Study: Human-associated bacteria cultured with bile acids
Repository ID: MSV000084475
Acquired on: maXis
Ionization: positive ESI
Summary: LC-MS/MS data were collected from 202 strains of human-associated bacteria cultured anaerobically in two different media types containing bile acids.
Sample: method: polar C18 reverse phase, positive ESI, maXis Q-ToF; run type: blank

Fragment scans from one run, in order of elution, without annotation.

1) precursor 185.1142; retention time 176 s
81.0662[12.1];84.9584[100.0];94.0648[14.4];97.9662[37.9];100.9396[12.6];113.9629[17.5];116.9671[12.6];131.9736[17.5];168.1407[14.2];176.8995[12.4]

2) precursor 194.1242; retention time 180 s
74.9754[9.3];94.9891[10.3];102.9511[9.1];107.0489[84.1];108.9967[10.6];135.0445[100.0];136.0461[9.8];136.9249[9.1];150.9596[11.1];152.9485[9.6]

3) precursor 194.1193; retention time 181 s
79.0539[8.4];107.0254[9.4];107.0474[81.3];109.1043[8.8];129.0113[10.1];130.9987[9.6];135.0426[100.0];136.0458[19.1];151.0952[8.8];177.0535[9.4]

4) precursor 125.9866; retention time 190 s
84.9595[100.0];93.0175[16.2];97.9677[8.8];102.9663[9.6];107.0613[8.0];110.0595[20.7]

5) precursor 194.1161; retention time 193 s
84.9583[7.8];105.0431[15.5];107.0478[42.8];128.9479[8.2];135.0438[100.0];136.0469[16.3];147.0571[9.2];166.9096[8.3];167.9200[7.5];194.1162[12.8]

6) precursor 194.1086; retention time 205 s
107.0504[23.3];108.0668[5.4];122.0138[5.9];135.0422[100.0];135.0743[7.4];152.1237[8.9];160.9177[5.9];168.0360[8.2];169.0543[6.8];172.0530[6.0]

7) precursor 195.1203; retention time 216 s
95.0464[14.0];107.0480[36.4];135.0432[100.0];136.0481[6.7];154.0785[7.6];154.8859[7.4];154.9396[7.2];168.9254[8.0];169.0742[6.7];171.0425[11.4]

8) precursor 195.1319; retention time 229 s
77.0353[8.0];84.9576[7.6];98.0583[9.7];107.0491[40.6];114.9208[6.1];118.9080[6.0];125.9621[6.4];135.0430[100.0];136.0482[12.5];137.0448[9.3]

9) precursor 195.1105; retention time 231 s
78.0396[9.2];98.0585[16.7];106.9893[10.2];107.0476[66.2];108.0486[10.6];123.0975[9.6];135.0430[100.0];136.0460[17.1];149.0227[9.4];170.9610[15.5]

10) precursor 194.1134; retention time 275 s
82.9807[6.2];84.9588[10.0];92.9839[6.5];99.0254[6.5];107.0471[58.0];129.0697[6.6];133.0630[6.6];135.0426[100.0];172.9950[6.6];176.9404[5.7]

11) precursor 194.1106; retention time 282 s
98.9734[7.6];106.0718[7.8];107.0476[89.8];108.0494[8.4];112.9910[9.8];119.0542[9.3];135.0068[7.3];135.0424[100.0];139.0739[7.6];154.9506[9.1]

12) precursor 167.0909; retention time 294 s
79.0540[4.8];84.9586[100.0];92.0550[5.3];102.9689[17.1];107.0064[6.8];120.0789[16.2];126.0892[6.3];127.9460[6.1];141.9669[9.0];153.0211[5.0]

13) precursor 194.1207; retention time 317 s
107.0481[69.0];131.9493[4.8];134.1355[6.4];135.0440[100.0];135.0992[5.9];136.0450[8.3];138.0260[7.2];151.0584[8.6];154.9405[5.6];161.0368[4.9]

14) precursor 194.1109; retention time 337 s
107.0483[89.6];115.0063[9.3];121.0275[8.1];124.1097[10.6];131.9753[6.6];135.0429[100.0];136.0457[6.8];149.1054[6.4];162.1150[8.7];165.0567[8.1]

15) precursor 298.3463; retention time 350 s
102.1228[19.0];111.1168[14.2];136.0958[15.0];171.0645[12.8];186.2213[100.0];187.2254[17.7];213.9229[13.9];214.9152[19.3];265.1281[19.3];276.8690[12.8]

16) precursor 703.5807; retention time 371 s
124.9935[13.5];158.9647[22.7];184.0705[100.0];226.9529[23.4];232.9126[16.0];362.8763[11.7];378.8789[10.7];434.8833[12.7];544.7927[10.5];592.8932[10.5]

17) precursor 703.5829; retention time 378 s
98.9819[12.0];174.0284[5.8];184.0731[100.0];195.1047[6.6];226.9504[22.3];250.0179[6.3];268.9482[9.0];389.0191[5.8];503.9648[6.2];648.5225[7.3]

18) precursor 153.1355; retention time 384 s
96.0840[9.8];98.0797[9.8];122.0700[10.3];124.0853[8.3];125.1059[27.1];134.0996[10.0];137.1058[9.0];153.1372[100.0]

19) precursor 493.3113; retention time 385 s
102.0919[10.3];111.0461[9.0];217.0784[8.3];238.9313[10.1];310.3069[8.3];377.2200[12.5];378.2527[7.5];474.2164[7.2];491.3013[9.2];493.3127[100.0]

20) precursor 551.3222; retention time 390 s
200.9598[12.2];212.9059[10.0];223.0626[12.4];227.9582[11.1];239.2193[10.0];242.8568[15.4];346.7870[10.5];399.0287[11.9];485.1540[16.8];551.3206[100.0]

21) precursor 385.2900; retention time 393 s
91.0526[10.5];167.0556[9.2];207.0329[10.8];223.0633[23.6];225.0414[70.0];281.0548[8.9];283.0342[21.5];299.0589[26.1];303.1946[8.9];385.2929[100.0]

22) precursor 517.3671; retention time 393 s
89.0564[6.2];119.0888[7.3];128.9522[13.5];152.1033[6.4];196.2052[6.0];283.2830[5.6];314.0985[7.6];317.1242[5.6];376.3492[6.0];517.3684[100.0]

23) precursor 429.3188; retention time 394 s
82.9022[4.0];90.9763[32.3];158.9613[21.8];180.1381[4.5];184.8910[7.6];226.9477[13.4];257.1710[4.4];359.2185[3.9];427.2989[9.2];429.3204[100.0]

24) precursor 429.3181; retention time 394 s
90.9754[11.0];111.1175[2.4];135.0748[2.9];158.9623[4.3];220.9336[3.2];224.8887[4.2];226.9607[2.5];236.1488[2.2];324.3205[3.9];429.3176[100.0]

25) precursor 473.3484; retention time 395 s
135.0036[5.7];153.9933[6.6];158.9749[7.4];200.9504[11.1];201.9555[5.7];237.1255[5.3];335.0959[5.5];415.2963[5.1];416.2899[5.1];473.3419[100.0]

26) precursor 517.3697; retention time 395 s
174.9529[10.8];184.8909[6.5];187.1510[4.4];193.1223[4.0];291.1538[6.2];351.1391[6.2];352.8591[6.0];450.2141[6.8];515.4717[5.0];517.3695[100.0]

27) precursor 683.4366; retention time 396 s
128.9507[7.5];142.9660[7.5];158.9695[7.3];287.9306[7.3];311.2310[7.5];345.0876[12.7];456.8426[10.3];613.3119[11.2];651.9125[7.5];683.4337[100.0]

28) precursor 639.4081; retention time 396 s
128.9506[11.9];158.9665[13.1];177.0484[9.4];226.9490[15.7];295.8671[10.5];469.1708[10.8];572.8732[12.6];636.4282[10.1];637.3829[9.6];639.4018[100.0]

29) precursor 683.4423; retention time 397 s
226.9689[8.3];256.9790[7.0];270.8875[7.5];346.7958[11.5];388.8350[8.2];410.2485[8.2];526.0079[7.1];530.2764[7.7];638.1186[8.0];683.4405[100.0]

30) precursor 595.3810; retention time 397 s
139.0742[15.0];158.9631[21.0];184.8858[25.7];197.1319[9.4];200.9534[11.6];252.8735[12.1];253.8797[10.7];284.8459[9.4];339.1830[11.4];595.3853[100.0]

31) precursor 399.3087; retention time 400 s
95.0827[8.7];98.9762[4.8];141.0536[9.1];194.9337[5.9];227.1077[9.4];241.1579[8.5];357.1331[9.1];397.3032[15.4];399.3080[100.0]

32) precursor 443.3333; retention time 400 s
83.0591[4.9];117.0874[5.4];128.9518[15.9];184.8844[5.8];186.8920[7.5];224.1076[5.7];261.1071[5.5];409.1031[6.8];441.3286[14.6];443.3318[100.0]

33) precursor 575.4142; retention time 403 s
168.9189[2.7];172.9581[2.3];200.9486[3.2];321.8625[2.5];369.1899[1.9];414.7699[2.3];437.1914[2.6];439.2423[2.7];542.3215[2.1];575.4085[100.0]

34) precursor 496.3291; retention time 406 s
90.9752[76.6];109.0634[13.1];158.9626[100.0];226.9495[73.8];247.9089[12.6];294.9294[11.6];313.1970[11.1];323.1504[17.9];346.7809[23.2];496.3292[70.5]

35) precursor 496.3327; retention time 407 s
90.9746[29.6];111.0787[8.1];121.9807[8.3];158.9623[100.0];200.9743[9.8];226.8783[10.9];226.9485[83.5];227.1956[8.8];437.1917[10.2];496.3324[14.8]

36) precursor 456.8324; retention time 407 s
90.9740[86.8];141.0184[88.7];184.8864[100.0];320.8629[86.8];344.2251[75.5];419.3183[98.1];452.1843[84.9];453.7800[79.2];454.2068[92.4];455.3165[79.2]

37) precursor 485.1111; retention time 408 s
158.9655[5.4];184.8925[9.0];205.0445[5.6];228.2300[12.1];252.8819[5.8];256.2609[5.8];284.8141[8.3];321.0866[8.5];482.5146[5.5];485.1153[100.0]

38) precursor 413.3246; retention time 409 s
164.9211[7.4];171.0973[7.2];231.0829[8.9];299.0599[8.2];343.2173[8.5];367.4053[7.0];413.3192[100.0]

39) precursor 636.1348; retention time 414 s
90.9739[28.9];158.9630[56.4];200.9504[23.9];226.8783[18.3];226.9507[100.0];264.2690[24.1];294.8645[20.3];633.4646[15.5];634.4362[23.5];636.1302[19.8]

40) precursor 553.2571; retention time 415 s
90.9739[8.0];107.0502[6.8];137.0605[8.8];163.9966[7.7];197.9824[7.8];287.0120[8.0];420.1720[8.0];550.6265[43.1];551.6371[36.9];553.2582[100.0]

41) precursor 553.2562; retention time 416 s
299.9763[5.9];419.1780[10.7];425.2165[6.8];500.2052[4.8];550.3831[5.0];550.6315[24.9];551.2919[6.1];551.3524[12.9];551.6380[20.8];553.2576[100.0]

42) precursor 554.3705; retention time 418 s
184.8932[13.9];216.9214[15.7];218.9135[10.6];226.2457[11.9];226.9475[23.2];252.8766[11.4];551.6246[33.8];552.4105[11.4];552.6355[25.0];554.3713[100.0]

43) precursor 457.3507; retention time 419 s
83.0607[8.3];95.0883[6.2];182.9487[8.4];184.8873[7.1];232.9184[6.6];252.8804[13.3];395.2626[6.5];442.9373[8.3];455.2762[9.4];457.3494[100.0]

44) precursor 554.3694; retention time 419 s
149.0918[9.9];216.9223[25.4];226.9524[32.9];285.9400[9.7];311.2842[10.8];353.8018[11.0];522.2524[9.2];551.6315[14.2];552.6329[19.8];554.3708[100.0]

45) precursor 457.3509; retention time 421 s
137.9568[6.5];166.9319[8.7];171.0029[10.4];184.8863[33.5];187.1821[8.2];252.8756[17.4];319.1786[6.9];323.1826[6.9];455.2699[9.9];457.3488[100.0]
